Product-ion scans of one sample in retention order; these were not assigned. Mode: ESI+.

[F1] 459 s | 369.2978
116.071 5
134.079 4
234.145 6
279.873 3
282.278 4
321.214 3
325.340 4
326.313 4
343.138 4
352.215 4
367.248 3
369.295 100

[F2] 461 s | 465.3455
141.125 6
214.253 6
242.288 14
270.746 6
281.153 5
296.073 9
308.047 8
318.797 6
378.967 8
379.215 7
381.101 5
383.148 6
386.353 5
422.670 6
426.307 7
448.276 7
463.300 15
463.778 6
465.345 100

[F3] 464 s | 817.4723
101.062 10
175.082 11
226.951 15
257.106 10
259.098 10
309.114 12
314.286 11
363.207 9
514.659 13
520.814 11
537.326 10
581.346 10
587.403 10
776.858 10
784.923 11
796.502 13
800.427 11
813.525 13
814.513 10
815.374 12
815.514 29
817.468 100

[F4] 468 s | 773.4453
98.057 8
135.116 9
150.059 8
176.123 9
226.949 17
272.194 8
279.223 8
285.258 9
436.145 7
439.172 9
544.386 7
587.304 8
591.435 10
593.443 7
620.292 8
634.913 8
677.403 8
686.389 7
732.632 7
743.570 9
771.488 20
773.439 100

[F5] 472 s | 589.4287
133.099 10
168.098 8
176.150 9
206.190 8
207.137 8
278.220 9
279.124 11
279.197 8
291.216 9
338.267 9
380.018 9
386.188 8
414.140 9
490.822 9
533.401 9
554.380 8
570.327 10
570.874 9
572.469 8
573.483 10
587.385 13
589.428 100

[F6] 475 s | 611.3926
169.031 9
271.109 10
293.124 9
340.945 8
376.159 9
417.248 8
419.280 8
478.222 9
485.232 9
494.891 9
503.246 17
504.234 11
521.251 11
541.208 9
549.248 15
550.252 29
551.264 11
559.232 10
591.254 13
592.259 12
609.274 100
611.388 27

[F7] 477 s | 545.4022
133.090 7
141.091 5
151.144 6
190.121 7
244.079 8
273.187 6
330.161 6
341.051 6
359.205 5
359.718 5
374.297 6
378.150 8
394.283 6
459.242 6
509.425 5
514.302 8
528.448 5
529.373 7
535.582 5
542.458 5
543.372 5
545.400 100

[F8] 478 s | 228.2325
114.977 8
121.103 6
128.948 5
139.152 5
141.955 7
142.960 7
184.888 5
186.956 8
198.106 7
210.222 12
228.233 100

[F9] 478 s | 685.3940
175.145 7
203.060 7
216.100 7
288.156 6
313.265 6
314.243 6
329.174 7
332.102 7
355.134 9
357.693 7
373.115 8
391.163 7
489.384 7
505.400 8
548.863 8
593.010 7
601.287 7
644.198 10
673.844 7
682.414 7
683.435 31
685.388 100

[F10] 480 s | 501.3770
158.959 3
166.124 3
226.947 8
232.904 3
261.087 3
270.247 3
319.134 3
357.147 3
362.845 3
370.176 3
394.330 3
399.238 3
413.888 3
479.741 3
481.343 3
484.321 3
485.302 3
494.761 4
498.927 3
498.989 3
499.474 3
501.374 100

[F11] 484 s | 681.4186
183.139 7
227.130 7
233.174 9
243.082 7
253.965 8
314.275 7
333.151 7
342.276 7
361.127 8
425.181 11
474.304 7
481.343 7
487.357 8
497.305 13
543.176 7
556.462 8
589.318 7
613.398 9
652.530 7
679.328 8
679.489 11
681.417 100

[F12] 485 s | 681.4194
109.071 2
142.084 3
241.141 2
285.239 2
287.185 2
373.096 2
403.013 2
425.177 11
426.174 3
452.308 2
454.032 3
476.326 2
497.308 10
498.312 3
519.365 2
520.254 2
565.229 3
589.309 2
623.296 2
640.486 2
662.466 2
681.417 100

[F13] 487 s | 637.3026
94.064 3
226.989 3
311.149 4
313.273 3
385.186 4
515.250 3
517.247 6
518.257 4
533.251 4
534.255 3
535.273 3
546.268 7
547.266 7
560.249 4
561.249 52
562.253 23
562.752 3
563.260 7
564.264 4
573.246 5
622.908 3
637.300 100

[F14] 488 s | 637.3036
473.205 1
473.234 1
487.243 1
488.223 1
490.229 1
499.260 1
517.260 3
518.270 2
533.255 3
534.259 2
544.248 1
546.254 2
547.267 2
561.248 34
562.253 16
563.261 6
564.266 2
565.286 1
573.246 1
574.251 1
619.290 1
637.303 100

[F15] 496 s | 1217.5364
226.950 4
469.949 4
531.251 4
535.098 5
591.259 4
592.262 4
594.470 4
608.076 4
609.195 4
609.266 100
610.270 33
610.386 4
611.275 12
613.486 4
631.476 4
672.100 4
803.395 4
812.633 4
851.120 4
938.088 4
1118.582 4
1192.259 4

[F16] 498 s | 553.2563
133.085 4
147.000 5
158.961 5
186.094 4
189.024 4
215.147 7
226.950 4
257.178 5
274.244 4
285.242 5
298.168 4
364.200 5
385.292 4
389.739 5
419.189 5
459.282 4
461.774 5
509.325 5
509.986 5
534.283 4
551.353 29
553.254 100

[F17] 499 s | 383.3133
147.116 6
153.115 7
179.003 7
210.121 7
215.252 6
221.777 6
280.142 6
289.245 6
299.892 6
310.058 8
359.336 6
363.293 7
373.211 7
381.298 14
383.312 100

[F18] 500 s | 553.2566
194.093 5
201.126 4
215.095 6
217.108 4
237.087 4
264.132 7
288.921 7
297.169 5
304.060 4
307.666 4
314.247 6
362.930 4
409.737 4
417.794 5
419.255 4
491.766 5
512.255 4
521.308 5
551.271 7
551.357 17
551.478 7
553.257 100

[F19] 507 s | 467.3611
101.064 3
137.139 3
158.967 3
226.947 3
242.281 3
257.019 3
270.310 3
295.149 2
310.220 3
326.871 3
333.980 3
357.652 3
361.275 2
361.827 2
380.254 2
392.957 2
449.439 2
464.320 3
464.551 4
465.266 3
465.379 3
467.360 100

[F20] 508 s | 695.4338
145.048 7
211.135 7
221.189 7
235.051 7
243.087 7
255.191 8
256.165 7
297.176 8
305.158 7
387.127 7
401.469 8
410.221 9
430.913 7
439.190 9
441.257 8
492.746 7
497.309 13
498.317 10
513.837 7
615.421 7
693.476 8
695.434 100

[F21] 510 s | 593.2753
149.132 3
196.108 4
233.129 3
240.248 3
431.173 3
459.211 4
460.224 4
461.233 10
474.231 4
484.401 4
491.218 4
505.212 3
508.258 3
533.257 15
534.259 12
547.690 3
565.295 5
575.258 3
576.403 3
590.420 4
591.263 14
593.274 100

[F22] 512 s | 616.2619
209.053 9
275.192 7
325.876 9
339.125 9
347.084 7
362.165 7
389.379 7
434.424 7
438.695 9
447.231 8
449.440 7
457.360 7
467.445 9
510.198 11
539.241 100
539.584 7
540.242 47
541.252 10
542.247 10
583.228 14
613.337 25
616.264 12

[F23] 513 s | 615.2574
157.106 6
200.949 4
249.183 6
277.209 5
277.236 5
350.217 5
388.025 5
428.138 5
468.532 5
506.815 5
509.354 7
510.199 8
521.282 5
539.240 100
540.246 31
541.245 17
583.229 10
592.377 5
612.274 6
612.356 7
613.340 14
615.259 39

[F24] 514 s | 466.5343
109.076 4
175.080 4
222.137 4
222.953 4
235.200 3
242.282 4
243.282 4
262.924 3
265.133 3
289.189 3
358.700 3
365.220 4
416.327 3
446.222 3
447.294 3
449.802 4
450.174 4
451.357 4
463.295 7
464.308 3
464.371 4
466.536 100

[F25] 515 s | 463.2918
101.018 31
105.070 33
130.068 32
163.987 28
183.020 29
214.186 27
214.249 22
224.063 25
246.117 28
305.141 29
327.930 28
335.265 27
389.222 25
397.285 27
420.336 24
422.175 24
451.395 28
460.306 24
460.805 37
461.266 31
463.296 100

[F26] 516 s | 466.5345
129.988 6
136.966 6
142.010 7
171.060 8
182.999 8
209.124 7
220.089 6
242.282 8
251.179 6
253.290 8
283.175 9
285.884 6
335.214 7
382.232 7
405.370 6
432.347 11
447.769 7
456.708 6
463.288 18
463.776 7
464.190 6
466.533 100

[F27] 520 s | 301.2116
95.085 6
108.089 7
109.099 6
109.971 6
140.143 8
146.124 6
148.974 7
239.166 7
240.237 15
257.246 17
258.253 59
258.281 9
260.265 9
275.261 6
276.257 8
281.250 6
283.182 6
284.171 7
299.128 11
301.212 100

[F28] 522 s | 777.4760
128.062 6
227.190 5
231.162 6
271.169 6
280.260 8
285.243 9
313.279 5
331.188 10
417.189 5
447.289 9
469.275 32
470.274 9
471.285 8
524.303 5
541.296 6
549.265 14
550.273 7
551.283 9
747.894 5
773.464 6
774.545 6
777.477 100

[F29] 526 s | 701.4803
158.966 14
189.129 9
196.134 11
234.136 9
271.165 8
277.193 10
289.060 8
339.664 9
348.877 8
362.916 13
430.913 23
555.468 8
587.876 9
595.398 11
667.856 11
670.451 9
688.505 10
697.416 8
697.616 10
699.420 10
699.472 9
701.479 100

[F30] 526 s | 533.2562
135.000 7
142.939 8
352.182 8
396.218 9
409.271 8
433.197 10
434.201 8
435.243 24
436.259 12
447.213 23
450.410 8
460.216 8
461.237 12
461.269 9
463.272 10
474.246 11
505.254 9
507.271 30
508.277 13
515.248 10
516.228 15
533.255 100

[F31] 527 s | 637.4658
110.109 9
123.113 9
143.108 7
181.103 8
183.047 7
226.950 7
237.228 7
264.028 9
337.104 7
362.918 11
452.251 8
478.235 7
479.358 8
506.156 7
512.222 7
565.251 10
593.435 23
594.435 15
603.476 9
634.465 8
635.463 10
637.465 100

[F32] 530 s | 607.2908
309.281 3
434.239 3
447.211 4
460.223 5
461.231 4
462.239 4
473.235 3
474.231 3
477.259 3
487.243 3
489.231 3
489.275 3
492.245 3
517.257 3
519.241 4
533.252 32
534.259 12
535.268 23
536.281 5
537.272 6
605.404 3
607.290 100

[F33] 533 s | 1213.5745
226.953 7
300.807 10
375.287 10
430.900 7
442.190 7
507.043 8
567.887 8
605.272 7
607.290 100
608.289 57
609.286 9
639.258 8
645.219 8
645.396 9
711.578 9
722.466 7
726.371 8
779.905 9
951.449 7
1023.797 7
1081.624 12
1191.737 9

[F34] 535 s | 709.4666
123.084 3
149.115 2
216.159 2
223.143 2
262.930 2
280.232 2
325.207 2
354.216 3
398.336 2
486.575 2
490.318 2
491.363 2
504.969 2
530.316 3
533.428 2
569.386 2
583.376 2
618.921 2
705.508 2
706.955 2
707.475 3
709.464 100

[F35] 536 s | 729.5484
155.081 8
243.109 7
353.254 8
373.235 7
397.330 8
465.220 8
501.215 14
503.257 12
580.807 7
597.338 7
624.347 7
634.313 11
635.323 8
651.308 8
652.322 7
663.260 7
663.434 7
710.327 27
711.339 20
712.320 8
727.460 23
729.548 100

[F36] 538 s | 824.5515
123.115 11
201.171 11
226.953 11
269.186 12
276.924 10
331.116 10
338.234 10
372.205 11
373.185 13
397.316 19
450.363 11
458.087 11
485.264 10
528.467 11
635.133 10
636.478 13
699.372 11
726.462 10
821.493 15
821.543 22
822.549 11
824.550 100

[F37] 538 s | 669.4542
135.003 9
142.939 10
161.097 12
191.179 10
215.069 9
223.164 11
226.941 9
296.854 9
302.193 12
304.227 11
354.891 9
380.390 9
424.890 9
507.451 10
579.394 11
623.928 10
642.916 9
666.418 9
666.463 13
667.397 23
667.460 13
669.455 100

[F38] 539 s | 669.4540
115.048 6
122.071 6
131.084 7
136.126 7
196.139 7
221.138 8
226.016 7
226.956 11
231.255 6
233.175 6
235.221 6
237.219 6
357.186 6
369.312 7
423.254 7
429.509 6
534.868 6
580.141 6
585.378 6
666.517 7
667.401 24
669.454 100

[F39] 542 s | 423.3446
95.096 3
124.985 3
129.983 3
141.964 3
205.105 3
213.111 4
216.925 3
220.951 3
223.003 3
285.096 4
288.926 3
333.182 3
349.128 3
354.687 3
356.195 3
371.145 3
383.258 3
392.670 3
398.743 4
401.718 4
421.333 3
423.342 100

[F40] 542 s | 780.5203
133.124 7
144.934 7
215.068 8
226.954 6
262.100 7
294.146 9
368.347 7
423.331 10
457.293 8
493.720 7
505.907 9
518.347 8
551.298 7
560.372 8
593.381 6
594.341 6
595.220 7
603.508 6
691.381 7
776.559 8
778.485 10
780.516 100

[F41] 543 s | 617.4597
123.042 7
137.054 9
172.121 11
179.129 10
210.187 7
230.043 8
231.088 8
252.961 8
335.327 7
342.132 10
373.281 7
495.254 8
509.236 7
551.819 12
584.521 7
585.440 8
591.035 10
600.473 7
602.509 8
613.332 7
615.295 9
617.457 100

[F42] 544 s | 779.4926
185.042 6
301.086 11
329.126 5
373.108 5
377.133 4
385.182 4
457.209 7
469.276 15
541.292 13
552.278 4
553.460 5
561.288 5
583.343 5
602.451 6
611.374 7
612.372 6
761.481 9
762.477 8
776.559 5
777.448 6
777.486 8
779.492 100

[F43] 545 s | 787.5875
109.101 8
111.114 5
167.103 6
185.785 7
309.215 6
315.179 7
336.896 5
361.229 6
389.260 6
423.218 6
603.446 5
605.469 8
614.335 6
626.416 7
640.159 5
701.553 6
743.306 5
749.472 7
768.553 6
783.415 7
785.492 9
787.589 100

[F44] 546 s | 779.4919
109.071 8
143.144 8
211.204 6
247.164 10
301.086 8
315.105 7
371.164 6
373.110 17
374.114 9
469.277 48
470.276 17
541.294 22
542.301 12
555.307 6
583.350 8
619.451 7
670.420 8
724.419 7
761.482 13
762.476 11
763.495 8
779.487 100

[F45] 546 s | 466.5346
107.048 7
111.107 6
139.070 6
141.075 7
161.135 6
233.272 6
243.290 6
276.136 6
314.215 6
328.308 6
337.155 6
341.198 7
346.212 9
357.246 7
424.237 6
424.291 6
431.313 7
433.768 6
463.287 10
463.779 11
464.539 8
466.534 100

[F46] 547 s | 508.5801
127.111 9
138.068 8
149.030 9
159.120 8
166.042 8
166.089 8
184.885 7
279.270 10
282.128 8
287.138 9
289.916 7
327.195 8
371.261 8
381.186 7
395.240 7
441.294 7
463.119 11
467.308 8
493.461 7
506.245 8
508.576 100

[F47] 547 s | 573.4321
91.055 10
119.083 9
175.077 9
190.085 10
200.120 9
203.181 9
215.051 10
238.902 9
257.185 10
267.146 9
283.202 9
288.100 9
290.232 11
300.855 9
367.349 9
480.222 11
555.411 11
569.311 9
571.325 16
571.373 17
571.402 9
573.433 100

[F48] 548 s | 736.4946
113.930 7
144.105 8
147.126 7
173.041 7
190.069 12
200.162 8
217.155 8
229.140 13
311.248 8
323.226 8
371.826 9
439.295 8
455.187 8
479.361 14
539.865 8
559.428 22
578.466 8
594.811 8
697.805 9
699.989 8
721.483 10
736.494 100

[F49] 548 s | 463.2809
124.115 67
134.093 55
167.070 55
177.092 50
178.105 45
179.038 56
214.252 100
245.072 50
247.129 67
261.181 46
377.222 68
382.232 51
383.194 55
385.235 44
393.210 58
407.191 50
419.341 45
447.307 71

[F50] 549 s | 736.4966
147.122 11
269.180 10
285.243 33
286.253 8
290.300 7
314.209 9
349.236 7
357.220 8
479.378 15
504.335 8
511.286 7
519.401 12
520.404 8
559.433 19
560.443 7
577.452 23
628.401 8
663.455 8
709.034 7
733.521 10
734.454 12
736.492 100

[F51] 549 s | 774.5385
180.090 24
259.206 28
268.084 17
285.243 25
371.166 27
455.273 17
469.280 43
525.868 23
541.303 29
551.285 19
555.333 21
559.435 27
561.447 33
577.451 43
611.373 36
651.404 17
653.378 47
693.417 100
705.445 26
733.452 87
771.483 61
772.502 27

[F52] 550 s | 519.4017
95.083 54
169.124 53
181.052 43
184.897 57
188.109 53
207.189 56
226.948 49
227.190 42
243.253 45
268.299 44
270.311 49
276.084 45
291.193 40
303.090 49
310.277 41
385.251 43
419.387 47
455.283 41
503.303 44
517.309 45
517.370 100
519.408 63

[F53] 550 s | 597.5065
96.085 3
120.069 4
142.062 4
171.102 4
226.952 5
234.797 4
239.157 5
243.160 5
277.812 4
285.241 9
328.918 3
335.269 4
367.921 4
373.185 6
449.249 3
539.532 3
590.953 4
595.131 4
595.293 11
595.381 28
595.463 7
597.504 100

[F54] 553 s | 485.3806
97.102 4
107.087 4
121.068 4
133.088 5
165.090 4
226.946 7
229.216 10
232.084 4
291.161 5
311.701 7
348.285 5
383.790 7
405.385 4
416.313 4
447.285 4
464.451 6
465.447 7
482.261 6
482.524 9
483.267 9
483.472 4
485.381 100

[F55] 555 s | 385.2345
111.115 8
133.090 10
158.064 8
169.984 9
203.041 8
218.079 10
277.901 8
279.093 8
305.070 8
325.156 9
330.348 9
347.691 8
364.731 9
365.224 9
371.228 9
375.224 9
382.443 14
383.195 12
383.250 9
383.343 14
383.440 13
385.235 100

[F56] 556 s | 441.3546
178.062 5
185.134 5
215.098 5
218.959 5
226.953 4
235.105 7
256.053 5
265.953 5
270.238 5
271.086 6
282.318 4
301.172 4
325.691 6
401.847 6
407.215 5
423.749 6
426.244 5
438.245 6
438.303 6
439.190 5
439.247 5
441.354 100

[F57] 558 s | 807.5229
125.017 7
153.108 9
175.106 7
188.959 7
200.954 8
226.950 8
248.204 7
257.173 8
313.288 8
333.203 14
375.242 7
385.223 9
426.183 7
453.287 8
472.080 8
551.286 14
564.492 7
666.463 7
707.820 8
804.909 9
805.503 19
807.523 100

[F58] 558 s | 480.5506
128.956 7
214.255 6
269.212 9
296.025 8
308.813 6
352.313 7
376.210 8
411.348 7
411.730 8
437.266 6
440.723 7
461.271 7
463.407 8
478.354 6
478.423 7
480.551 100

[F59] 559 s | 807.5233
158.963 5
185.047 4
226.961 7
232.167 3
243.076 6
333.202 5
378.894 3
419.317 3
430.925 4
480.559 5
500.344 4
510.766 3
590.296 4
645.398 4
664.913 4
670.849 3
701.971 3
709.439 5
803.500 3
804.480 4
805.514 13
807.523 100

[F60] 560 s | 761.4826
158.966 4
161.097 4
231.158 4
285.242 4
313.235 4
315.196 8
349.896 4
420.900 4
469.275 23
470.274 4
472.266 4
490.438 4
599.428 5
621.895 5
675.475 4
694.119 4
736.431 4
744.474 4
757.517 5
758.605 4
759.446 7
761.479 100

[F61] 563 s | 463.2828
134.089 100
142.967 62
197.971 49
214.255 57
226.950 62
227.205 59
288.924 76
315.171 61
324.959 51
341.124 47
367.348 50
400.257 51
451.250 54
460.375 36
460.463 47
461.185 49
461.260 54
461.719 62

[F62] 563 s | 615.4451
125.017 8
170.104 8
179.115 9
198.179 8
215.159 8
238.148 10
260.271 8
261.158 9
362.941 8
390.250 8
404.152 8
416.261 8
437.436 8
461.193 9
491.327 8
594.417 9
595.839 8
600.491 8
611.900 10
612.388 13
613.336 38
615.444 100

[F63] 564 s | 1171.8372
158.962 10
241.162 10
341.062 7
343.976 8
376.205 10
430.900 10
593.830 10
597.412 100
598.416 26
600.416 9
612.486 8
617.214 8
655.334 12
686.426 8
817.349 8
863.450 8
983.003 8
1074.044 8
1131.808 10
1148.521 8
1169.532 8
1171.835 17

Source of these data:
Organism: Cyanobacteria
MS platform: maXis
Preparation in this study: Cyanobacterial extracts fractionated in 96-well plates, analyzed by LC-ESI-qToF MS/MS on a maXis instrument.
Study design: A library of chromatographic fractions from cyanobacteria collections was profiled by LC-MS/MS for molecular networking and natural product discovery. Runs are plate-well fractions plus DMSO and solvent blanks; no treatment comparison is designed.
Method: LC-ESI-qToF MS/MS, maXis
Project: Cyanobacteria
